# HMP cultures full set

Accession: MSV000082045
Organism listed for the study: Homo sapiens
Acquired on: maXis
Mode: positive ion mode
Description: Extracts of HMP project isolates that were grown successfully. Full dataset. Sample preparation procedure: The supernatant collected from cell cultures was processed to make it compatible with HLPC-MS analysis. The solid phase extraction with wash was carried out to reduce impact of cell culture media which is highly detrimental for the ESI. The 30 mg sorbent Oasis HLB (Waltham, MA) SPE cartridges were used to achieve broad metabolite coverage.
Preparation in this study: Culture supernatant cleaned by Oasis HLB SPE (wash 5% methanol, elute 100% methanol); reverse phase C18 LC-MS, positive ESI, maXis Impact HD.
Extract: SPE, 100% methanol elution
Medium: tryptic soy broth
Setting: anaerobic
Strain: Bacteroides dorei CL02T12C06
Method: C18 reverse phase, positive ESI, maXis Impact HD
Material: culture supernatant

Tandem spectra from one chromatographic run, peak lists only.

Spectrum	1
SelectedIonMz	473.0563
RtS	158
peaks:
86.0566=2
120.0247=6
183.0645=2
217.0330=15
218.0340=2
229.0482=100
230.0512=11
245.0151=12
246.0180=1
263.0159=2
342.0231=1
376.0471=6
377.0531=1
473.0570=8

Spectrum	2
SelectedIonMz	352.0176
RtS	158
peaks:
85.0298=2
118.9863=3
136.0059=100
137.0075=6
217.0181=19
218.0214=2
352.0174=12

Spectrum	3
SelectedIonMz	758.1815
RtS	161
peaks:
120.0446=17
183.0943=14
199.0472=18
215.0754=10
217.0686=36
227.0356=33
229.0493=22
229.0858=31
245.0541=21
344.0789=77
345.0818=10
415.1087=11
560.1399=26
588.1281=78
589.1284=20
755.1797=18
756.1774=55
758.1819=100

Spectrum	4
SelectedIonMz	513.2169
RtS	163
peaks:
84.0326=6
86.0843=6
101.0571=4
120.0638=16
126.0379=5
167.0953=4
171.1259=31
195.0862=6
199.1172=15
217.1043=14
227.0714=7
245.0805=100
246.0830=13
292.1259=5
342.1346=10
427.2132=3
455.2033=12
472.2280=5

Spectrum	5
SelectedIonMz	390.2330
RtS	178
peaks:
86.0942=4
105.0688=4
117.0643=4
120.0779=19
129.0668=4
130.0643=5
131.0700=8
132.0793=51
133.0808=4
188.1406=100
189.1431=12
231.1460=13
245.1617=23
273.1553=44
274.1595=5
277.1500=96
278.1545=13
390.2339=79

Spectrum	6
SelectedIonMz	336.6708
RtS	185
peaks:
86.0941=19
116.0689=100
120.0798=31
146.0333=8
151.0866=11
162.0628=11
183.1475=26
188.0796=12
201.1205=13
204.1200=10
211.1462=11
221.1387=9
231.1242=49
232.1238=10
234.0512=21
252.0613=28
259.1177=13
319.1408=22

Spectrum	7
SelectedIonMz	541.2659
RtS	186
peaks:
86.0945=15
116.0708=18
152.0690=29
154.1217=19
169.1328=12
180.1019=71
181.1037=12
195.1470=24
215.1351=14
223.1444=100
224.1460=16
229.1517=14
251.1396=73
252.1438=14
279.1332=71
280.1373=11
376.1838=17
541.2621=15

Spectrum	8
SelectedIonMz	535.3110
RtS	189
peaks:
152.1051=4
180.1012=56
181.1033=6
182.1178=18
183.1207=3
194.1176=24
196.1697=12
209.1308=6
237.1956=14
265.1910=41
266.1941=6
293.1859=100
294.1902=14
321.1807=26
322.1862=6
418.2328=8
419.2325=3
535.3120=14

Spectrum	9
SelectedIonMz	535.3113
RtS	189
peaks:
152.1050=5
180.1019=44
181.1026=7
182.1183=18
194.1181=18
196.1666=5
215.1424=5
237.1951=13
244.1303=5
265.1917=41
266.1930=6
281.1137=5
293.1858=100
294.1857=18
321.1817=22
322.1793=5
418.2326=10
535.3123=18

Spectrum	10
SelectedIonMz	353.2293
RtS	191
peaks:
79.0533=2
85.0641=4
120.0559=2
136.0621=14
183.1139=3
207.1622=2
217.1087=4
232.1322=3
235.1506=2
250.1281=2
259.1531=3
271.0681=2
289.1950=2
290.1446=3
308.8213=2
351.1631=2
351.2100=10
353.2295=100

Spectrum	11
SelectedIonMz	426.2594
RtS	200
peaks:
86.0962=17
116.0676=10
129.1038=4
133.0628=4
184.1329=8
205.0959=4
211.1512=6
215.1392=100
216.1411=8
219.0803=4
222.1090=5
285.1435=5
309.1745=28
378.1804=4
379.6845=4
381.1934=5
408.3006=5
424.2301=14

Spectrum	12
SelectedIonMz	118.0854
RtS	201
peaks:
105.0600=14
118.0858=100

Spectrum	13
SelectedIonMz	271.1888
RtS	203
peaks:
81.0627=4
125.1005=4
130.0648=3
134.9699=5
135.0798=3
136.0872=5
136.9743=3
152.1381=4
153.1225=4
194.0138=3
195.1384=17
207.0860=3
230.2614=3
231.1153=3
233.1320=4
255.1620=20
256.1650=6
271.1913=100

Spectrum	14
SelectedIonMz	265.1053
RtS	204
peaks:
113.0597=5
115.1088=8
120.0822=12
123.0815=8
147.0935=9
166.0865=11
167.1185=7
221.0492=12
224.0673=6
234.0410=5
247.1313=11
263.1586=12
265.1056=100

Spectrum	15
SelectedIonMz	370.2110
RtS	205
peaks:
86.0965=35
124.0136=8
142.0255=7
159.1223=7
160.0477=21
178.0594=42
179.0686=17
183.1466=11
188.0488=10
205.0762=8
206.0564=33
212.1561=9
229.1547=77
255.1295=12
273.1358=100
274.1410=16
301.1308=33
302.1334=10

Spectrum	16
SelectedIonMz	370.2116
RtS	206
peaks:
86.0954=24
142.0344=16
160.0509=25
178.0590=37
183.1499=23
188.0476=30
206.0553=19
211.1452=14
229.1560=88
230.1571=9
242.1393=13
273.1347=100
274.1343=14
301.0930=10
301.1297=76
302.1285=13
307.0327=7
368.2456=13

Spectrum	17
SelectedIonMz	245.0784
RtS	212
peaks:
98.0582=28
115.0369=30
120.0797=100
124.0863=31
124.1355=32
138.0547=32
154.0707=31
170.0228=28
172.1148=27
181.0908=40
186.0892=37
202.1236=34
204.1689=34
205.0364=33
209.0851=26
221.1050=32
224.0827=47
225.1460=31

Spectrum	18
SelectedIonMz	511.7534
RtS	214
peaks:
109.1031=6
120.0789=5
133.0994=5
159.1176=5
170.9952=7
201.0068=6
279.0400=9
280.0624=11
290.2271=5
481.0858=14
491.2362=11
491.2731=5
491.7396=22
500.2451=100
500.7451=52
501.2491=15
502.2523=6
511.7507=13

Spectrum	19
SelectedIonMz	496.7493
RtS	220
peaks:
84.0846=8
110.0695=9
126.9693=11
129.0561=17
136.0603=12
136.0768=13
149.0941=10
170.9992=21
189.1581=8
229.1935=10
231.0149=15
305.0093=10
412.7272=9
451.0754=9
476.7379=9
485.2416=100
485.7450=71
486.2512=17

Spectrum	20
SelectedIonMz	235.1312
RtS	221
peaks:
86.0988=7
104.0591=13
106.0491=7
110.0708=10
117.0706=12
124.0926=11
144.0738=8
146.0599=10
151.9406=8
192.8410=8
211.0773=10
233.1842=6
235.1330=100

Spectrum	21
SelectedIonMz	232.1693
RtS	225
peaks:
84.0820=28
98.9879=38
119.0826=100
126.0869=45
131.0303=27
147.1152=42
183.1228=42
213.0105=38
213.0889=30

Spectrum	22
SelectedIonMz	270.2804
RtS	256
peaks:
84.0778=2
95.0832=7
100.9919=3
102.0936=2
107.0891=3
111.1120=2
116.0414=2
133.0667=3
170.0934=3
211.1407=3
229.1094=2
230.2189=2
240.2906=4
252.2693=15
253.2704=4
255.9622=2
262.9876=3
270.2814=100

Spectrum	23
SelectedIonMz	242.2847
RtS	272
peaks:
80.9452=4
84.9621=6
85.0987=5
86.0959=4
98.0587=6
98.9744=4
120.0745=6
138.1329=4
152.9834=4
154.0714=5
154.0856=4
187.0847=4
188.9216=6
196.0779=6
206.1975=4
214.0406=6
215.9548=5
242.2863=100

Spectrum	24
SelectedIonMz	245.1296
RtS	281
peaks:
116.0722=8
120.0813=41
138.1164=8
139.9996=12
153.0632=8
154.0741=25
159.0863=9
162.9751=7
176.9362=9
182.1013=7
204.8399=7
211.1475=6
212.1477=14
234.1116=7
245.1321=100

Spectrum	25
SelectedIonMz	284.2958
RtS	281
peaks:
95.0776=9
134.0963=12
137.1304=11
144.9790=10
166.8764=8
167.0596=10
181.0484=8
192.1769=15
200.9950=8
207.1008=8
222.9914=9
227.2009=7
237.1034=9
238.2553=8
243.0636=12
263.7835=12
282.2862=8
284.2965=100

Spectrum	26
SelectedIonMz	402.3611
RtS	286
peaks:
97.0298=4
103.0787=5
147.0760=5
169.1607=4
170.0168=5
195.1112=4
202.0586=4
207.1031=4
214.9696=4
215.0648=5
251.0745=5
283.2632=98
284.2658=21
296.1271=4
300.9387=4
303.1198=4
359.0860=5
402.3605=100

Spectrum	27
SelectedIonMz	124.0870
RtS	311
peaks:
97.9922=12
112.0337=16
124.0845=100

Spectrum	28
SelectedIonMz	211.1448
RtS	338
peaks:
86.0973=9
98.0583=8
114.0566=4
114.0925=6
126.0881=4
138.1268=4
153.0567=3
154.0764=15
161.0354=5
183.1636=4
194.1149=4
211.1468=100

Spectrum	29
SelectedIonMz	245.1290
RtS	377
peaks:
120.0782=20
120.1342=5
131.1034=5
141.0658=9
154.0733=20
181.0865=11
182.0941=10
184.0762=8
212.1422=17
217.1283=4
221.1422=10
226.1788=9
227.0366=7
229.0997=9
245.1286=100

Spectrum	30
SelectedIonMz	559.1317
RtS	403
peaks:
147.9917=3
161.0862=3
171.1553=3
190.9981=4
203.0554=3
208.0359=3
209.0314=3
223.0630=3
225.0525=7
226.0264=3
226.0462=4
227.0397=4
267.0072=4
301.0607=4
357.0613=4
373.1047=6
388.9607=3
559.1326=100

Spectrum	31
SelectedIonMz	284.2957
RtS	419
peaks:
88.0761=5
149.1340=5
164.1549=5
192.8714=6
210.8809=9
238.8793=5
240.8741=2
243.2350=6
261.8958=13
265.0613=3
265.3242=3
265.8637=3
275.0167=4
284.2971=100

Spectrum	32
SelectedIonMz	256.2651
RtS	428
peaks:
86.0969=6
89.0596=10
131.1000=8
171.9746=6
173.0837=8
188.0928=6
206.9836=7
211.0653=5
230.8853=7
233.0302=6
233.9057=15
238.2545=8
251.9087=12
256.2658=100

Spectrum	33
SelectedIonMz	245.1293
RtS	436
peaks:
74.9355=20
120.0801=100
124.0830=29
125.0675=13
136.9584=15
144.0614=43
154.0745=20
156.8710=15
181.0914=9
181.1440=24
198.1926=18
203.0852=19
212.1445=43
217.1226=18
221.1496=28
242.1577=15

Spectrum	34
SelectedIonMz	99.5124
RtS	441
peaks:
88.0025=28
97.0102=100
97.9987=5

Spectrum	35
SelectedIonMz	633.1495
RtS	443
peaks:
110.1025=4
165.0647=3
190.9045=3
210.0077=3
224.0700=9
225.0585=5
267.0062=5
269.0094=3
285.0090=4
343.0183=4
356.0714=5
357.0636=4
373.1003=7
386.2885=3
425.3115=4
431.0805=4
447.1146=4
633.1512=100

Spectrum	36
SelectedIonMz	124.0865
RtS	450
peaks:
84.0448=12
97.0792=5
124.0882=100

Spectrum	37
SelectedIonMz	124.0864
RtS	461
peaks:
84.0355=6
124.0861=100

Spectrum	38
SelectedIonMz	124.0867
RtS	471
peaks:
112.9466=2
115.9624=4
116.9694=1
124.0850=100

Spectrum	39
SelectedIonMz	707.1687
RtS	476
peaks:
97.0677=3
151.0265=3
207.0311=3
223.0660=6
225.0581=4
227.0388=3
239.0949=3
250.9795=3
297.0740=7
355.0710=6
371.0867=5
373.0963=8
374.0864=5
431.0957=6
447.1131=4
448.1227=4
563.5027=10
707.1661=100

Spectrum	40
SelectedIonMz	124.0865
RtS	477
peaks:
89.0298=2
124.0871=100

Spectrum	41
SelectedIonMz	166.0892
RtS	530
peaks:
83.0575=26
120.0795=100
121.0798=9
122.0853=10
123.0907=22
124.0863=92
124.1269=16
125.0848=33
139.1363=15
147.0857=10
148.0919=7
149.0590=17
149.0708=16

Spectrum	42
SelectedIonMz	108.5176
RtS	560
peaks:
106.0161=100

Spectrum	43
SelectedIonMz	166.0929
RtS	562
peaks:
91.0534=4
93.0662=4
103.0542=15
104.0472=4
107.0659=8
120.0795=100
124.0870=28
131.0479=6
134.0548=6
137.0995=5
137.1130=6
148.0844=10
149.0541=7
149.0819=6
150.0213=5
166.0948=48

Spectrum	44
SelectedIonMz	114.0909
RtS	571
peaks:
90.0006=9
96.0110=9
99.0054=19
114.0929=100

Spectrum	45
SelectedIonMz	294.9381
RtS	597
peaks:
83.0890=15
84.0522=9
90.9763=80
91.0534=11
100.0790=10
101.0712=9
106.9459=12
128.1096=9
158.9641=100
170.1528=10
187.0080=10
203.0824=10
224.1076=9
226.9510=11
233.1227=13
237.0956=11
237.2576=10
293.1766=10

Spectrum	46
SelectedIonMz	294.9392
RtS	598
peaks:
90.9762=100
97.1022=9
112.0852=7
118.0638=10
139.1503=7
141.1619=9
158.9628=44
179.0688=13
183.0859=5
226.9441=20
237.1485=8
238.1211=7
248.0881=7
253.1473=9
254.2789=7
293.1628=7
293.2424=6
